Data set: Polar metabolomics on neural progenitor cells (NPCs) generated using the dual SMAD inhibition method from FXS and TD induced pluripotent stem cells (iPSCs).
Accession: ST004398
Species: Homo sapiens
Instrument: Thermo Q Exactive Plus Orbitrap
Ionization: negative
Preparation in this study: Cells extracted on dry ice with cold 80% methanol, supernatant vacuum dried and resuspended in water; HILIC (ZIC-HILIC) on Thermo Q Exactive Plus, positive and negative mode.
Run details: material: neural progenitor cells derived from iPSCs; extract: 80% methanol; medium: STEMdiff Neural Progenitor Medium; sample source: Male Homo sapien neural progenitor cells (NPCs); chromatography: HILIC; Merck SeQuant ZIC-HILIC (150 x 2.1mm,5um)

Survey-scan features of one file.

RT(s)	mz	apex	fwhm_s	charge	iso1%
483	484.179	1.4e5	8	-	-
483	434.097	1.3e5	8	-	-
484	358.008	7.3e5	11	-	-
484	344.108	2.7e5	7	-	-
484	402.165	1.7e5	10	-	-
485	262.051	3.5e5	10	-	-
486	203.020	2.6e5	20	-	-
486	368.084	2.6e5	11	1	13
486	357.011	2.2e5	10	-	-
486	124.047	1.9e5	33	-	-
486	398.076	1.4e5	13	-	-
486	293.027	2.3e5	11	-	-
486	300.120	1.2e5	27	-	-
487	352.089	6.9e5	11	-	-
487	110.007	2.5e5	8	-	-
487	333.111	1.7e5	6	-	-
487	308.092	1.3e5	10	-	-
487	292.038	1.3e5	15	-	-
487	297.973	1.3e5	14	-	-
487	318.077	1.2e5	21	-	-
488	319.027	5.2e5	10	-	-
488	281.978	2.3e5	10	-	-
489	231.098	9.7e5	14	1	14
489	241.012	5.1e5	8	1	6
489	362.078	4.9e5	10	-	-
489	150.022	2.9e5	7	-	-
489	793.105	2.6e5	11	-	-
489	432.129	2.3e5	8	-	-
489	182.963	1.8e5	7	-	-
489	401.066	1.4e5	13	-	-
489	529.172	1.4e5	30	-	-
489	420.119	1.3e5	8	-	-
489	239.014	3.4e5	9	-	-
489	457.168	2.5e5	11	1	18
489	365.135	2.2e5	12	1	17
490	270.066	1.1e6	10	1	10
490	150.030	1.0e6	7	-	-
490	152.046	1.0e6	10	-	-
490	74.023	9.3e5	7	-	-
490	213.089	7.7e5	7	-	-
490	225.089	6.9e5	3	-	-
490	135.029	6.7e5	8	-	-
490	115.014	6.3e5	6	-	-
490	205.072	6.1e5	6	-	-
490	159.030	5.7e5	6	-	-
490	84.044	4.5e5	8	-	-
490	230.104	3.9e5	4	-	-
490	223.073	3.8e5	4	-	-
490	119.035	3.7e5	4	-	-
490	153.030	3.0e5	18	-	-
490	126.030	2.9e5	14	-	-
490	174.012	2.7e5	14	-	-
490	212.075	1.9e5	24	-	-
490	245.078	1.9e5	7	-	-
490	407.065	1.9e5	12	-	-
490	268.095	1.8e5	7	-	-
490	73.568	1.8e5	11	-	-
490	249.089	1.7e5	4	-	-
490	231.089	1.7e5	4	-	-
490	254.081	1.6e5	8	-	-
490	238.085	1.5e5	4	-	-
490	385.071	1.4e5	10	1	21
490	269.079	1.4e5	4	-	-
490	253.121	1.3e5	4	-	-
490	282.029	7.1e5	11	-	-
491	131.045	1.1e6	6	-	-
491	101.071	7.5e5	14	-	-
491	771.123	5.2e5	10	-	-
491	79.956	4.2e5	13	-	-
491	165.018	4.1e5	14	-	-
491	422.121	3.5e5	14	-	-
491	364.078	2.8e5	7	1	23
491	360.074	2.2e5	13	1	12
491	236.023	2.1e5	12	-	-
491	808.172	1.9e5	10	-	-
491	336.105	1.9e5	11	-	-
491	662.604	1.8e5	10	-	-
492	259.057	2.1e5	10	-	-
492	436.113	1.4e5	11	-	-
493	167.043	1.0e6	21	-	-
493	291.131	8.6e5	10	1	22
493	253.002	7.5e5	8	-	-
493	375.038	5.1e5	8	1	18
493	112.987	3.2e5	8	-	-
493	278.002	2.4e5	11	-	-
493	365.036	2.4e5	10	1	10
493	236.078	2.3e5	16	-	-
493	329.079	1.9e5	11	1	12
493	316.034	1.5e5	7	-	-
493	234.991	2.0e5	10	-	-
494	138.066	8.8e5	16	-	-
494	184.062	8.0e5	10	-	-
494	351.057	7.6e5	8	1	18
494	257.078	7.5e5	10	1	12
494	80.964	7.1e5	62	-	-
494	225.089	6.0e5	4	1	13
494	160.062	5.2e5	4	-	-
494	200.094	5.1e5	20	-	-
494	189.003	4.5e5	14	-	-
494	191.093	4.4e5	6	-	-
